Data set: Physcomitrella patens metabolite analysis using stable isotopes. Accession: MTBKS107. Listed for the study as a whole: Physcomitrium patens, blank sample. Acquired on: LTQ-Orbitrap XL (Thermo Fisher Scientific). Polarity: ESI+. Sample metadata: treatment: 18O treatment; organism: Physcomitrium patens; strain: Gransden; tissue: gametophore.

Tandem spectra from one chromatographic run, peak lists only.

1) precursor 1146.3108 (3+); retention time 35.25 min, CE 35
<peaks>
1479.753 <100>
1488.841 <95>
1445.308 <90>
1344.789 <54>
1480.382 <44>
1060.161 <43>
1280.324 <43>
1127.535 <35>
1388.107 <34>
905.615 <29>
</peaks>

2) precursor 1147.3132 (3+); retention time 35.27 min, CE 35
<peaks>
1490.408 <100>
1489.042 <65>
1491.406 <31>
1489.713 <28>
1083.247 <24>
1224.383 <21>
1118.061 <19>
1026.338 <18>
1446.062 <18>
1481.063 <15>
</peaks>

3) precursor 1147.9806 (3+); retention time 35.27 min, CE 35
<peaks>
1490.048 <100>
1490.902 <38>
1481.679 <24>
1446.551 <24>
1224.901 <17>
1083.428 <16>
1480.754 <14>
1135.373 <13>
1026.314 <11>
1281.444 <11>
</peaks>

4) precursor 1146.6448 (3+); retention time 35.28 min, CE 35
<peaks>
1488.858 <100>
1479.856 <39>
1117.782 <21>
1223.803 <17>
1387.603 <16>
1445.214 <15>
1025.739 <15>
1490.093 <15>
1134.418 <15>
1082.057 <13>
</peaks>

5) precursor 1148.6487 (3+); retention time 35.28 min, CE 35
<peaks>
1491.151 <100>
1135.956 <14>
1481.731 <13>
1482.583 <11>
1084.040 <11>
1489.737 <10>
1225.438 <10>
1447.271 <8>
1448.027 <8>
977.745 <7>
</peaks>

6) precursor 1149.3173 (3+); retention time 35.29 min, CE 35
<peaks>
1492.608 <100>
1491.255 <73>
1491.930 <49>
1482.784 <31>
1084.520 <23>
1483.529 <22>
1136.587 <22>
1448.464 <20>
1481.970 <18>
1226.312 <15>
</peaks>

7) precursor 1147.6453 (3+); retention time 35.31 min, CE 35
<peaks>
1489.568 <100>
1491.101 <88>
1490.306 <60>
1488.678 <39>
1224.853 <28>
1492.034 <25>
1446.589 <24>
1082.333 <20>
1223.964 <20>
1389.025 <18>
</peaks>

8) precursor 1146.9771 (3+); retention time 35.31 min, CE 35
<peaks>
1489.442 <100>
1480.647 <40>
1445.522 <23>
1488.605 <20>
1134.473 <18>
1223.897 <16>
1082.343 <12>
1167.371 <12>
1388.364 <12>
1025.541 <11>
</peaks>

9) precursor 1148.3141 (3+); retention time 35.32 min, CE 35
<peaks>
1490.564 <100>
1491.392 <58>
1481.442 <27>
1489.619 <24>
1482.371 <21>
1225.061 <19>
1083.768 <18>
1446.603 <18>
1135.690 <18>
1389.554 <12>
</peaks>

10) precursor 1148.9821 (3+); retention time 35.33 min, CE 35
<peaks>
1491.116 <100>
1491.842 <72>
1482.795 <47>
1492.566 <23>
1083.859 <22>
1447.706 <20>
1136.192 <20>
1225.055 <16>
1225.966 <16>
1282.476 <16>
</peaks>

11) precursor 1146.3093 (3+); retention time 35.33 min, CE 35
<peaks>
1488.863 <100>
1479.924 <40>
1223.717 <21>
1025.557 <18>
1387.623 <14>
1082.086 <12>
1436.480 <12>
1445.224 <10>
1117.703 <8>
1490.034 <8>
</peaks>

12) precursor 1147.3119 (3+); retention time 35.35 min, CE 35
<peaks>
1489.873 <100>
1491.206 <43>
1488.721 <16>
1083.401 <14>
1025.974 <13>
1082.390 <12>
1446.473 <12>
1224.462 <12>
1388.262 <11>
1117.913 <10>
</peaks>

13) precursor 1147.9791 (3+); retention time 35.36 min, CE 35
<peaks>
1490.319 <100>
1481.455 <17>
1224.517 <13>
1083.036 <13>
1446.800 <11>
1118.370 <9>
1225.359 <9>
1135.361 <8>
1489.242 <8>
1389.340 <8>
</peaks>

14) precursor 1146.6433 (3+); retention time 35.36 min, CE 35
<peaks>
1489.044 <100>
1480.094 <30>
1082.157 <20>
1445.411 <19>
1117.667 <15>
1134.422 <15>
1223.690 <13>
1387.465 <12>
976.298 <11>
1480.994 <10>
</peaks>

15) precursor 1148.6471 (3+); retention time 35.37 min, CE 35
<peaks>
1491.608 <100>
1490.917 <87>
1490.192 <40>
1482.456 <35>
1225.338 <23>
1084.163 <23>
1135.991 <19>
1083.404 <17>
1389.386 <16>
1447.307 <16>
</peaks>

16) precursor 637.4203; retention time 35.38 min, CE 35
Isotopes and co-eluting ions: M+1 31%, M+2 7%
<peaks>
619.376 <100>
495.384 <10>
</peaks>

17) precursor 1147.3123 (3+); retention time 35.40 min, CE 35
<peaks>
1489.477 <100>
1490.560 <71>
1491.563 <32>
1082.524 <17>
1447.389 <17>
1083.451 <17>
1025.999 <15>
1445.647 <14>
1223.926 <14>
1481.137 <13>
</peaks>

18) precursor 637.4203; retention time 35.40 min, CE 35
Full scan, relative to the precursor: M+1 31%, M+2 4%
<peaks>
619.345 <100>
495.492 <11>
</peaks>

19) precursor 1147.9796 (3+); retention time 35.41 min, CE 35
<peaks>
1490.530 <100>
1489.590 <49>
1481.629 <27>
1083.048 <17>
1026.731 <13>
1389.401 <12>
1388.370 <12>
1225.244 <12>
1446.379 <12>
1168.127 <11>
</peaks>

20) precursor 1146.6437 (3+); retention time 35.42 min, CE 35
<peaks>
1489.049 <100>
1479.987 <41>
1223.907 <37>
1445.392 <19>
991.309 <19>
1082.492 <19>
1167.096 <18>
1387.500 <18>
1025.401 <18>
1436.430 <16>
</peaks>

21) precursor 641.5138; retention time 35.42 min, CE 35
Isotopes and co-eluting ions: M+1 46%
<peaks>
623.425 <100>
549.461 <42>
337.308 <16>
567.551 <10>
531.562 <10>
287.292 <10>
557.520 <9>
605.553 <9>
285.279 <6>
529.490 <6>
</peaks>

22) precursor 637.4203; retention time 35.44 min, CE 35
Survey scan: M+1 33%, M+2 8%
<peaks>
619.291 <100>
495.404 <11>
620.325 <9>
617.385 <2>
496.500 <1>
</peaks>

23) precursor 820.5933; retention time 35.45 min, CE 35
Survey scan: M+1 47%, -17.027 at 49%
<peaks>
641.524 <100>
337.369 <53>
785.344 <16>
802.541 <15>
623.374 <15>
658.116 <11>
722.335 <7>
776.658 <7>
603.465 <6>
801.874 <6>
</peaks>

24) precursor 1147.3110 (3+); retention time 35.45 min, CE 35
<peaks>
1489.532 <100>
1223.923 <12>
1480.222 <12>
1480.995 <11>
1025.992 <11>
1446.260 <10>
1082.880 <10>
1280.641 <9>
1134.734 <9>
1546.077 <9>
</peaks>

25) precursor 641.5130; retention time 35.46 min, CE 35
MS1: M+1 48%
<peaks>
623.419 <100>
549.549 <53>
337.362 <16>
531.371 <11>
557.463 <10>
287.289 <9>
567.499 <9>
543.512 <7>
605.521 <6>
339.288 <6>
</peaks>

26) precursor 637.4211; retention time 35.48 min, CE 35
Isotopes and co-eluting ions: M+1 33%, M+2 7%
<peaks>
619.310 <100>
495.406 <11>
620.327 <10>
617.251 <2>
496.415 <2>
</peaks>

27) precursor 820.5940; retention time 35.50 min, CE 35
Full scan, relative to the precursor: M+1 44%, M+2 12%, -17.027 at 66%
<peaks>
641.451 <100>
337.321 <50>
802.592 <31>
785.322 <23>
801.062 <13>
748.288 <12>
801.866 <12>
623.500 <12>
761.444 <9>
287.332 <9>
</peaks>

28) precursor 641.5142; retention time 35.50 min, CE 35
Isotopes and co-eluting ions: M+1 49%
<peaks>
623.435 <100>
549.480 <46>
337.317 <14>
567.411 <14>
531.451 <9>
557.601 <8>
339.357 <7>
543.463 <7>
287.278 <6>
605.536 <6>
</peaks>

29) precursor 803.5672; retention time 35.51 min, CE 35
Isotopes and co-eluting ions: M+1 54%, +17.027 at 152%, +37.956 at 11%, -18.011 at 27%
<peaks>
785.368 <100>
641.472 <97>
767.453 <24>
725.439 <19>
759.242 <16>
445.435 <10>
337.346 <10>
593.385 <8>
407.202 <8>
780.925 <8>
</peaks>

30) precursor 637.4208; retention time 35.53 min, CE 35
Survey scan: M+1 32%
<peaks>
619.339 <100>
495.368 <10>
</peaks>

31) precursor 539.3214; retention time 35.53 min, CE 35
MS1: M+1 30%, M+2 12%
<peaks>
377.243 <100>
521.273 <39>
503.309 <18>
285.274 <16>
485.210 <14>
467.353 <10>
359.371 <8>
419.367 <5>
267.250 <5>
303.140 <5>
</peaks>

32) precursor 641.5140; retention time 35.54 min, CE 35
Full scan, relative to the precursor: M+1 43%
<peaks>
623.480 <100>
549.439 <39>
567.440 <12>
337.325 <11>
287.217 <8>
531.615 <8>
557.538 <7>
605.499 <6>
339.404 <6>
285.305 <6>
</peaks>

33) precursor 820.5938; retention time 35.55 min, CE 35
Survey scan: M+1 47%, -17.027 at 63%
<peaks>
641.466 <100>
801.936 <36>
337.320 <36>
623.605 <23>
803.024 <14>
785.431 <13>
788.309 <12>
679.424 <11>
469.349 <9>
269.237 <8>
</peaks>

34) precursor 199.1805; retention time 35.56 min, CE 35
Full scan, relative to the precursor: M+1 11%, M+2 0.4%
<peaks>
73.996 <100>
100.045 <36>
117.018 <8>
157.961 <6>
75.101 <5>
159.026 <4>
157.088 <4>
181.103 <3>
71.973 <2>
100.992 <2>
</peaks>

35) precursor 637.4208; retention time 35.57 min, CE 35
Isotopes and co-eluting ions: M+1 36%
<peaks>
619.353 <100>
495.379 <12>
</peaks>

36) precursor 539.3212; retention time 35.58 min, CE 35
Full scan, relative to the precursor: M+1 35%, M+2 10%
<peaks>
377.222 <100>
521.323 <42>
285.300 <17>
503.358 <16>
485.322 <10>
467.399 <9>
359.354 <7>
401.337 <6>
419.450 <5>
375.386 <5>
</peaks>

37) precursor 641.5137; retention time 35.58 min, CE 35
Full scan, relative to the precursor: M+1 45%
<peaks>
623.409 <100>
549.433 <37>
567.558 <11>
337.297 <10>
531.379 <9>
287.259 <9>
339.375 <7>
557.477 <7>
285.271 <5>
605.308 <5>
</peaks>

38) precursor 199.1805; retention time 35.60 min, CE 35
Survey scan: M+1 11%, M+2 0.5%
<peaks>
74.001 <100>
99.965 <37>
117.032 <9>
75.022 <5>
72.050 <3>
158.038 <2>
101.099 <2>
157.114 <1>
158.949 <1>
</peaks>

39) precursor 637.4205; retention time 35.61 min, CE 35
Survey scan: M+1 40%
<peaks>
619.302 <100>
495.435 <11>
</peaks>

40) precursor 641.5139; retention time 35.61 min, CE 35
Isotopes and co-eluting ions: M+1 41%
<peaks>
623.434 <100>
549.533 <42>
567.588 <14>
337.316 <13>
287.285 <9>
531.410 <8>
339.413 <6>
605.524 <6>
529.394 <5>
557.379 <5>
</peaks>

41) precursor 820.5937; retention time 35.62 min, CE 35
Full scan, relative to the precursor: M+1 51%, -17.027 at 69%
<peaks>
641.533 <100>
337.270 <65>
802.309 <49>
785.402 <24>
640.600 <23>
623.627 <16>
806.644 <13>
756.784 <13>
799.790 <13>
803.369 <9>
</peaks>

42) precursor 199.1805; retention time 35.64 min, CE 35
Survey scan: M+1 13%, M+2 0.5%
<peaks>
74.035 <100>
100.015 <37>
117.048 <7>
75.029 <5>
72.017 <3>
101.087 <2>
158.098 <1>
</peaks>

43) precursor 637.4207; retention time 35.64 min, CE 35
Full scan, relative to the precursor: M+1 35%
<peaks>
619.307 <100>
495.352 <10>
</peaks>

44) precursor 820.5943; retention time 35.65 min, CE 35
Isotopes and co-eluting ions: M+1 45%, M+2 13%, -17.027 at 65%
<peaks>
641.494 <100>
337.234 <50>
785.298 <24>
802.289 <19>
623.457 <14>
361.304 <9>
803.406 <6>
755.404 <6>
801.298 <6>
784.260 <6>
</peaks>

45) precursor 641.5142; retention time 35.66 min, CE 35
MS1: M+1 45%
<peaks>
623.434 <100>
549.431 <43>
337.411 <12>
287.319 <11>
531.513 <10>
567.573 <10>
605.396 <7>
557.415 <6>
285.277 <6>
339.385 <6>
</peaks>

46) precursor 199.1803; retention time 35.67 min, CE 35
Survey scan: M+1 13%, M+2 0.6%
<peaks>
73.996 <100>
100.073 <34>
117.038 <8>
75.048 <3>
72.090 <3>
101.098 <2>
</peaks>

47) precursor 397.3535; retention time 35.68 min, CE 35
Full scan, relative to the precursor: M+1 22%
<peaks>
199.207 <100>
379.200 <4>
</peaks>

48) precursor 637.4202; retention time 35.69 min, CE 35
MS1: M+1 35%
<peaks>
619.301 <100>
495.447 <11>
</peaks>

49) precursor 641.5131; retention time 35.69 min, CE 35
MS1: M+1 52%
<peaks>
623.449 <100>
549.486 <39>
337.268 <12>
287.324 <11>
567.401 <11>
531.506 <7>
557.407 <6>
285.173 <5>
529.312 <4>
477.521 <4>
</peaks>

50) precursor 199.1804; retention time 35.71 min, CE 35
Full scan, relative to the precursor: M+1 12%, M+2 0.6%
<peaks>
74.002 <100>
99.972 <37>
117.027 <9>
75.046 <4>
71.963 <4>
101.105 <2>
</peaks>

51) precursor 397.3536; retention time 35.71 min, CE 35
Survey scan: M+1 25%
<peaks>
199.210 <100>
379.259 <4>
</peaks>

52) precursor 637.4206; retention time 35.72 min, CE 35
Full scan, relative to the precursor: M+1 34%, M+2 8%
<peaks>
619.359 <100>
495.397 <12>
</peaks>

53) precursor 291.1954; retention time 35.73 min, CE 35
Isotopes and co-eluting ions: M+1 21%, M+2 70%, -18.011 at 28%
<peaks>
197.214 <100>
207.115 <49>
233.170 <46>
273.163 <45>
151.087 <15>
189.161 <13>
255.259 <11>
179.051 <9>
215.142 <8>
231.222 <8>
</peaks>

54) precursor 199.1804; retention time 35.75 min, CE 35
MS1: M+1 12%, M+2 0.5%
<peaks>
74.014 <100>
100.014 <35>
117.123 <9>
72.067 <4>
181.070 <2>
101.121 <2>
</peaks>

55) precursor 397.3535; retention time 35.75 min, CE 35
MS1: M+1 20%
<peaks>
199.173 <100>
379.359 <6>
299.253 <1>
</peaks>

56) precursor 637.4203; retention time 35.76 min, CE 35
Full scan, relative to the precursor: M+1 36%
<peaks>
619.325 <100>
495.415 <11>
</peaks>

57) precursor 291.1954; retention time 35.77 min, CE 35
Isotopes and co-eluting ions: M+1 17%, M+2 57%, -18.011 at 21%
<peaks>
197.136 <100>
207.136 <49>
233.136 <45>
273.189 <34>
151.155 <14>
189.189 <12>
179.107 <12>
255.212 <9>
215.035 <8>
231.132 <7>
</peaks>

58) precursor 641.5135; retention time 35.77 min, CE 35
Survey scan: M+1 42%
<peaks>
623.463 <100>
549.488 <38>
337.365 <12>
531.514 <9>
567.590 <8>
287.266 <7>
557.539 <6>
285.239 <6>
605.572 <6>
543.468 <4>
</peaks>

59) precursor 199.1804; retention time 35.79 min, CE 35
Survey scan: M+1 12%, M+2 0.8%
<peaks>
73.996 <100>
100.069 <36>
181.132 <15>
117.030 <8>
72.092 <3>
101.106 <2>
158.037 <2>
182.113 <2>
159.021 <1>
</peaks>

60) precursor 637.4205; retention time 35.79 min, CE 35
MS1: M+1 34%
<peaks>
619.365 <100>
495.425 <10>
</peaks>
